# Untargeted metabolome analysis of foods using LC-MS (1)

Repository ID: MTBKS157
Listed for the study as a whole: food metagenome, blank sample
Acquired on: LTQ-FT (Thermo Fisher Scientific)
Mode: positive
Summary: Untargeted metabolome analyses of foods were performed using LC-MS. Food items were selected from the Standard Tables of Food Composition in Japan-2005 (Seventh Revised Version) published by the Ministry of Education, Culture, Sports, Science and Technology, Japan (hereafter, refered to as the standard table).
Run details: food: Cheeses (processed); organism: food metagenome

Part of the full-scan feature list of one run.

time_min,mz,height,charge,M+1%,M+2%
34.44,333.854,5.8e5,3,59,-
34.44,964.819,5.3e5,-,-,-
34.44,750.200,4.0e5,-,-,-
34.44,552.421,3.7e5,-,-,-
34.44,673.219,3.6e5,-,-,-
34.44,560.320,3.5e5,-,-,-
34.44,677.017,3.3e5,-,-,-
34.44,1082.621,2.9e5,1,42,-
34.44,424.942,2.9e5,-,-,-
34.44,520.711,2.7e5,-,-,-
34.44,394.591,2.7e5,-,-,-
34.44,562.070,2.6e5,-,-,-
34.44,867.531,2.6e5,1,41,-
34.44,394.586,2.5e5,-,-,-
34.44,647.864,2.4e5,2,65,-
34.44,460.353,2.2e5,-,-,-
34.46,690.529,5.4e5,-,-,-
34.46,562.949,5.3e5,-,-,-
34.46,843.092,5.3e5,-,-,-
34.46,517.716,5.1e5,-,-,-
34.46,962.241,4.9e5,-,-,-
34.46,614.736,4.7e5,-,-,-
34.46,959.675,4.6e5,-,-,-
34.46,561.194,4.2e5,-,-,-
34.46,789.172,4.0e5,-,-,-
34.46,612.644,3.9e5,-,-,-
34.46,1120.608,3.7e5,-,-,-
34.46,967.412,3.6e5,-,-,-
34.46,563.831,3.6e5,-,-,-
34.46,1124.107,3.6e5,-,-,-
34.46,748.640,3.5e5,-,-,-
34.46,1127.628,3.5e5,-,-,-
34.46,1122.354,3.4e5,-,-,-
34.46,841.123,3.2e5,-,-,-
34.46,1125.865,3.0e5,-,-,-
34.46,1381.007,2.8e5,-,-,-
34.46,675.746,2.8e5,-,-,-
34.46,627.353,2.7e5,-,-,-
34.46,528.277,2.7e5,-,-,-
34.46,846.065,2.6e5,1,79,-
34.46,674.480,2.5e5,-,-,-
34.46,483.069,2.4e5,-,-,-
34.46,519.209,2.4e5,2,71,-
34.46,615.788,2.3e5,-,-,-
34.48,1148.643,9.2e5,1,62,17
34.48,613.812,5.2e5,-,-,-
34.48,747.086,3.5e5,-,-,-
34.48,394.696,3.4e5,-,-,-
34.48,552.432,3.2e5,-,-,-
34.48,968.530,3.1e5,2,99,-
34.48,424.950,3.0e5,-,-,-
34.48,394.597,2.8e5,-,-,-
34.48,1286.686,2.7e5,2,110,-
34.51,921.450,3.5e5,2,107,-
34.51,614.635,3.2e5,3,88,-
34.51,378.705,3.1e5,-,-,-
34.51,333.176,3.0e5,-,-,-
34.51,985.443,2.6e5,-,-,-
34.51,499.254,2.4e5,2,55,-
34.55,475.738,1.2e6,2,46,-
34.55,950.470,1.2e6,1,39,13
34.55,394.701,3.8e5,-,-,-
34.55,630.324,2.8e5,-,-,-
34.55,552.409,2.5e5,-,-,-
34.58,845.354,4.5e5,1,41,-
34.58,690.506,3.8e5,-,-,-
34.58,789.143,2.7e5,-,-,-
34.58,401.287,2.4e5,-,-,-
34.61,395.197,4.6e5,-,-,-
34.61,630.325,3.8e5,-,-,-
34.61,421.214,2.8e5,2,53,-
34.61,157.687,2.4e5,-,-,-
34.64,394.703,7.7e5,-,-,-
34.64,613.801,4.2e5,-,-,-
34.64,552.424,2.7e5,-,-,-
34.67,401.287,7.5e5,1,18,-
34.67,201.147,3.7e5,-,-,-
34.67,157.688,2.6e5,-,-,-
34.67,1313.357,2.3e5,3,185,-
34.70,657.321,1.4e6,1,27,-
34.70,528.278,6.9e5,1,27,-
34.70,613.822,3.1e5,-,-,-
34.73,525.946,6.1e5,3,74,-
34.80,405.213,5.7e5,1,20,-
34.80,613.802,3.4e5,-,-,-
34.80,800.453,3.0e5,1,37,-
34.82,533.320,2.7e5,3,89,-
34.84,525.946,3.0e5,-,-,-
34.87,863.464,3.5e5,1,40,-
34.89,432.235,1.4e6,2,41,-
34.91,493.283,3.0e5,-,-,-
34.97,616.604,1.0e6,-,-,-
35.00,493.083,1.2e6,-,-,-
35.00,820.800,1.0e6,3,146,-
35.00,493.284,9.0e5,-,-,-
35.00,492.883,8.7e5,1,6,-
35.00,493.485,4.0e5,-,-,-
35.00,1014.495,3.5e5,1,48,15
35.00,817.888,2.5e5,-,-,-
35.03,649.104,2.7e5,-,-,-
35.03,827.189,2.6e5,-,-,-
35.05,746.358,1.1e6,1,27,6
35.05,666.863,4.6e5,1,9,-
35.05,666.612,3.1e5,2,110,-
35.08,820.930,2.9e5,2,63,-
35.10,585.324,7.8e5,1,24,4
35.10,761.456,6.6e5,1,37,6
35.10,519.312,6.2e5,3,70,-
35.12,381.231,9.2e5,2,38,-
35.15,518.259,1.2e6,2,45,-
35.15,421.247,5.8e5,3,61,-
35.15,853.431,3.0e5,1,44,12
35.15,1035.513,2.3e5,1,55,-
35.17,720.429,1.4e6,1,33,7
35.17,631.367,8.6e5,2,52,-
35.17,451.733,3.6e5,2,40,-
35.20,567.799,5.1e5,2,60,-
35.20,576.238,2.3e5,2,50,-
35.20,902.459,2.3e5,1,41,-
35.22,845.437,5.1e5,1,36,10
35.22,436.755,3.3e5,2,30,-
35.24,423.222,1.2e6,2,32,-
35.24,492.261,2.9e5,3,65,-
35.24,632.314,2.4e5,-,-,-
35.24,569.835,2.4e5,2,61,-
35.29,263.139,4.7e5,1,12,-
35.31,604.768,5.7e5,2,64,-
35.31,570.325,2.9e5,2,55,-
35.31,294.536,2.8e5,3,42,-
35.31,441.300,2.6e5,2,42,-
35.31,430.230,2.4e5,2,33,-
35.36,515.774,3.9e5,2,41,-
35.36,998.515,2.3e5,-,-,-
35.39,257.144,7.1e5,2,22,-
35.39,449.729,2.3e5,2,44,-
35.41,898.452,1.1e6,1,41,10
35.43,871.499,1.5e6,1,35,9
35.43,553.334,1.3e6,1,25,-
35.46,384.734,2.7e5,2,34,-
35.46,376.201,2.6e5,3,67,-
35.46,768.462,2.3e5,1,37,13
35.48,520.131,4.4e5,3,72,-
35.51,623.955,1.1e6,1,5,-
35.51,263.139,9.5e5,1,13,-
35.51,779.943,7.1e5,1,6,-
35.51,623.755,6.4e5,1,24,-
35.51,624.357,5.6e5,-,-,-
35.51,376.201,3.8e5,3,46,-
35.51,779.442,3.3e5,1,57,-
35.51,624.557,3.1e5,-,-,-
35.53,624.156,9.7e5,-,-,-
35.53,779.692,6.3e5,2,54,-
35.53,872.488,3.0e5,1,49,-
35.53,1038.922,2.6e5,3,178,-
35.53,605.372,2.5e5,2,40,-
35.56,559.291,5.5e5,1,21,-
35.56,997.511,4.7e5,-,-,-
35.56,632.314,3.4e5,1,31,-
35.56,519.963,2.2e5,3,150,-
35.60,263.139,1.0e6,-,-,-
35.60,644.825,2.3e5,2,57,-
35.60,599.317,2.3e5,2,61,-
35.65,622.345,8.6e5,1,31,-
35.65,654.371,6.9e5,1,35,6
35.65,462.246,5.3e5,3,52,-
35.65,1057.616,4.8e5,1,49,19
35.65,218.138,3.6e5,2,34,-
35.67,692.865,9.6e5,2,76,-
35.67,872.468,2.7e5,2,87,-
35.70,794.477,1.2e6,1,33,7
35.70,960.542,2.5e5,1,55,18
35.75,218.139,8.3e5,-,-,-
35.75,812.452,8.2e5,1,37,8
35.75,760.373,2.3e5,1,24,-
35.79,743.402,1.2e6,2,84,-
35.82,521.280,5.0e5,-,-,-
35.82,613.791,3.7e5,-,-,-
35.82,552.413,2.6e5,-,-,-
35.82,424.934,2.3e5,-,-,-
35.84,376.866,4.0e5,3,110,-
35.84,690.501,3.9e5,-,-,-
35.84,1126.525,3.7e5,1,73,14
35.84,613.782,3.7e5,-,-,-
35.84,519.209,3.0e5,1,35,-
35.84,789.142,2.9e5,-,-,-
35.84,677.019,2.7e5,-,-,-
35.84,552.406,2.3e5,-,-,-
35.84,1129.599,2.3e5,-,-,-
35.87,751.397,9.0e5,3,115,-
35.87,751.385,4.9e5,1,33,-
35.87,690.510,3.9e5,-,-,-
35.87,843.092,3.9e5,-,-,-
35.87,964.820,3.6e5,-,-,-
35.87,562.950,3.6e5,-,-,-
35.87,614.738,3.4e5,-,-,-
35.87,517.715,3.3e5,-,-,-
35.87,750.201,3.2e5,-,-,-
35.87,967.415,3.1e5,-,-,-
35.87,612.643,3.0e5,-,-,-
35.87,516.971,2.9e5,-,-,-
